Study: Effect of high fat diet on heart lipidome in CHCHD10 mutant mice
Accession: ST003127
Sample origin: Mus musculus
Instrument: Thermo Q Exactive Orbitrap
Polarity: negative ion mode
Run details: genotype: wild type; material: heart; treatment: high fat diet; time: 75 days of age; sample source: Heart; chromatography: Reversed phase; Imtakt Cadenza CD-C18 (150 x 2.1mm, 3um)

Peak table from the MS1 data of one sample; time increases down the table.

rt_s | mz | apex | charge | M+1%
299 | 914.3731 | 5.8e4 | - | -
300 | 512.2993 | 4.4e5 | 1 | 35
300 | 742.2893 | 3.7e5 | 1 | 44
300 | 696.2923 | 3.5e5 | - | -
300 | 748.3061 | 3.4e5 | - | -
300 | 1247.6503 | 2.0e5 | 1 | 68
300 | 697.3109 | 1.9e5 | - | -
300 | 764.2812 | 1.7e5 | 1 | 34
300 | 670.2902 | 1.3e5 | - | -
300 | 1196.6545 | 1.2e5 | 1 | 52
300 | 410.2369 | 1.0e5 | 1 | 39
300 | 656.3582 | 1.0e5 | 1 | 54
300 | 253.1810 | 9.5e4 | - | -
300 | 700.3454 | 9.2e4 | 1 | 47
300 | 1231.6333 | 8.4e4 | 1 | 71
300 | 749.2784 | 8.2e4 | - | -
300 | 784.2626 | 7.3e4 | - | -
300 | 726.3108 | 7.1e4 | - | -
300 | 762.2809 | 6.5e4 | - | -
300 | 748.2649 | 6.4e4 | - | -
300 | 294.1793 | 5.6e4 | - | -
301 | 231.9316 | 6.7e5 | - | -
301 | 602.3026 | 5.9e5 | 1 | 37
301 | 758.2614 | 3.2e5 | 1 | 34
301 | 691.3405 | 3.1e5 | 1 | 30
301 | 267.0736 | 1.9e5 | - | -
301 | 397.2265 | 1.7e5 | 1 | 18
301 | 757.2548 | 1.6e5 | - | -
301 | 235.9261 | 1.6e5 | - | -
301 | 390.8706 | 1.4e5 | 1 | 12
301 | 249.9780 | 1.3e5 | - | -
301 | 799.2648 | 1.3e5 | 1 | 75
301 | 826.2494 | 1.2e5 | 1 | 40
301 | 762.2560 | 1.0e5 | 1 | 23
301 | 352.8536 | 6.5e4 | - | -
301 | 1264.6387 | 6.3e4 | 1 | 66
301 | 832.2675 | 5.9e4 | - | -
302 | 485.0690 | 2.8e5 | 1 | 19
302 | 241.1810 | 1.4e5 | 1 | 15
302 | 810.2766 | 1.4e5 | 1 | 53
302 | 878.2639 | 6.3e4 | - | -
302 | 1315.6377 | 5.9e4 | 1 | 87
302 | 713.3778 | 5.4e4 | - | -
303 | 271.2281 | 3.0e5 | - | -
303 | 749.3099 | 1.2e5 | 1 | 26
303 | 816.2942 | 9.9e4 | 1 | 37
303 | 825.2445 | 6.3e4 | - | -
303 | 698.3141 | 6.3e4 | - | -
305 | 386.2373 | 5.8e5 | 1 | 25
305 | 645.3051 | 1.9e5 | 1 | 29
305 | 233.1546 | 1.5e5 | 1 | 19
305 | 441.2528 | 6.3e4 | 1 | 27
306 | 892.5175 | 6.6e4 | 1 | 66
309 | 570.2839 | 3.2e5 | - | -
309 | 410.1620 | 1.4e5 | 1 | 18
309 | 393.1720 | 1.2e5 | 1 | 21
310 | 590.3122 | 9.7e4 | 1 | 34
312 | 295.2277 | 3.6e5 | 1 | 24
312 | 653.3024 | 1.7e5 | 1 | 38
312 | 303.2328 | 1.4e5 | - | -
313 | 1091.6109 | 6.1e5 | 1 | 64
313 | 640.3018 | 4.2e5 | 1 | 36
313 | 660.2533 | 3.4e5 | - | -
313 | 1155.6640 | 2.5e5 | 1 | 70
313 | 718.2884 | 1.7e5 | - | -
313 | 868.5169 | 1.5e5 | 1 | 45
313 | 722.2239 | 1.3e5 | 1 | 26
313 | 1592.8943 | 1.2e5 | 1 | 82
313 | 708.2894 | 1.2e5 | 1 | 43
313 | 1159.5972 | 1.2e5 | 1 | 64
313 | 712.2224 | 9.0e4 | - | -
313 | 740.2796 | 8.2e4 | - | -
313 | 1199.6497 | 7.9e4 | - | -
313 | 632.3562 | 7.9e4 | - | -
313 | 1187.5679 | 7.5e4 | - | -
313 | 646.2883 | 7.4e4 | - | -
313 | 424.2472 | 7.0e4 | - | -
313 | 362.8750 | 6.6e4 | - | -
314 | 622.2551 | 5.8e5 | 1 | 32
314 | 1071.5459 | 5.2e5 | 1 | 65
314 | 578.3018 | 3.9e5 | 1 | 33
314 | 1131.6635 | 3.6e5 | 1 | 72
314 | 654.2366 | 3.5e5 | 1 | 36
314 | 644.2367 | 3.1e5 | 1 | 32
314 | 327.2330 | 2.0e5 | 1 | 32
314 | 582.2366 | 1.8e5 | 1 | 17
314 | 672.2082 | 1.4e5 | 1 | 52
314 | 669.2016 | 1.4e5 | - | -
314 | 665.2058 | 1.4e5 | 1 | 27
314 | 1152.5841 | 1.2e5 | - | -
314 | 323.1898 | 1.1e5 | - | -
314 | 738.1966 | 1.1e5 | - | -
314 | 1087.5189 | 1.1e5 | - | -
314 | 734.2603 | 1.1e5 | - | -
314 | 614.2479 | 1.0e5 | - | -
314 | 786.2761 | 9.1e4 | - | -
314 | 1203.5864 | 8.5e4 | - | -
314 | 1223.6492 | 7.5e4 | - | -
314 | 871.3423 | 7.5e4 | - | -
315 | 605.3211 | 7.4e5 | 1 | 31
315 | 1135.5978 | 2.9e5 | 1 | 69
315 | 624.2017 | 2.0e5 | 1 | 47
315 | 640.3267 | 1.9e5 | - | -
315 | 672.2918 | 1.9e5 | - | -
315 | 670.2081 | 1.9e5 | - | -
315 | 850.4704 | 1.6e5 | 1 | 48
315 | 736.2619 | 1.5e5 | 1 | 46
315 | 625.2304 | 1.2e5 | - | -
315 | 711.2121 | 9.9e4 | - | -
315 | 1165.5871 | 9.9e4 | 1 | 40
315 | 1139.5321 | 8.9e4 | - | -
315 | 520.2701 | 8.5e4 | - | -
315 | 523.9576 | 8.2e4 | - | -
316 | 608.2379 | 2.9e5 | - | -
316 | 724.3060 | 1.8e5 | 1 | 50
316 | 661.2567 | 1.4e5 | - | -
316 | 676.2263 | 1.3e5 | - | -
316 | 733.2550 | 9.4e4 | - | -
316 | 673.3071 | 8.7e4 | - | -
316 | 719.2926 | 8.2e4 | - | -
316 | 728.2405 | 7.5e4 | - | -
316 | 469.2571 | 6.5e4 | - | -
316 | 319.2275 | 5.9e4 | - | -
317 | 611.3135 | 3.4e5 | - | -
317 | 965.6247 | 7.0e4 | 1 | 66
317 | 606.3023 | 5.9e4 | - | -
319 | 565.2734 | 4.1e5 | 1 | 29
319 | 478.2935 | 6.8e4 | - | -
321 | 554.3019 | 6.4e5 | 1 | 31
321 | 616.3024 | 6.2e5 | 1 | 35
321 | 241.1809 | 5.5e5 | 1 | 17
321 | 533.2882 | 3.5e5 | 1 | 30
321 | 648.2918 | 2.8e5 | 1 | 32
321 | 1151.6502 | 2.5e5 | 1 | 63
321 | 684.2894 | 2.2e5 | - | -
321 | 710.2606 | 1.9e5 | 1 | 33
321 | 343.2277 | 1.5e5 | - | -
321 | 709.2550 | 1.2e5 | - | -
321 | 1100.6539 | 1.1e5 | 1 | 85
321 | 716.2794 | 1.0e5 | - | -
321 | 279.2327 | 1.0e5 | - | -
321 | 1005.6768 | 9.9e4 | - | -
321 | 622.2873 | 9.1e4 | 1 | 58
321 | 643.3401 | 8.0e4 | - | -
321 | 1168.6350 | 7.0e4 | - | -
321 | 309.1696 | 6.9e4 | - | -
321 | 678.3109 | 6.8e4 | - | -
322 | 700.3056 | 3.6e5 | 1 | 29
322 | 1107.6632 | 2.9e5 | 1 | 69
322 | 1133.6774 | 2.5e5 | 1 | 69
322 | 694.2889 | 2.5e5 | 1 | 49
322 | 1111.5993 | 2.0e5 | 1 | 60
322 | 649.3092 | 1.7e5 | - | -
322 | 844.5175 | 1.5e5 | 1 | 45
322 | 608.3574 | 9.9e4 | 1 | 29
322 | 778.2475 | 9.8e4 | - | -
322 | 1562.9405 | 9.0e4 | 1 | 86
322 | 1179.5875 | 8.6e4 | - | -
322 | 652.3471 | 7.7e4 | - | -
322 | 1566.9647 | 7.5e4 | - | -
322 | 1128.5847 | 7.4e4 | 1 | 38
322 | 768.2935 | 6.7e4 | - | -
322 | 1127.5702 | 5.6e4 | - | -
323 | 557.2873 | 2.2e5 | - | -
323 | 554.3267 | 1.6e5 | - | -
323 | 1093.6253 | 1.6e5 | 1 | 57
323 | 762.2764 | 1.2e5 | - | -
323 | 546.2850 | 1.1e5 | - | -
323 | 1175.6507 | 8.4e4 | 1 | 34
323 | 1201.6659 | 6.7e4 | - | -
324 | 682.3338 | 2.5e5 | 1 | 42
324 | 631.3365 | 2.1e5 | - | -
324 | 604.3186 | 1.2e5 | - | -
324 | 666.3189 | 9.6e4 | - | -
324 | 221.1545 | 7.2e4 | - | -
326 | 1025.5638 | 5.0e5 | 1 | 67
326 | 647.3203 | 4.2e5 | 1 | 36
326 | 1069.6255 | 3.1e5 | 1 | 43
326 | 1087.5976 | 1.9e5 | 1 | 49
326 | 1047.5461 | 1.8e5 | 1 | 60
326 | 641.2064 | 8.6e4 | 1 | 18
326 | 648.2092 | 8.1e4 | - | -
326 | 645.2011 | 7.0e4 | - | -
326 | 687.2110 | 6.2e4 | - | -
327 | 450.2627 | 5.9e5 | 1 | 23
327 | 585.2569 | 5.8e5 | 1 | 31
327 | 1001.5642 | 5.6e5 | 1 | 55
327 | 598.2558 | 3.2e5 | 1 | 28
327 | 636.2535 | 2.7e5 | 1 | 34
327 | 433.2360 | 2.5e5 | 1 | 22
327 | 630.2366 | 2.3e5 | 1 | 31
327 | 620.2365 | 2.1e5 | 1 | 19
327 | 1023.5456 | 2.0e5 | 1 | 56
327 | 584.2384 | 1.9e5 | - | -
327 | 303.2329 | 1.6e5 | - | -
327 | 596.3346 | 1.4e5 | 1 | 24
327 | 698.2241 | 1.1e5 | - | -
327 | 652.2270 | 1.1e5 | - | -
327 | 654.3416 | 9.2e4 | - | -
327 | 600.2026 | 9.2e4 | 1 | 28
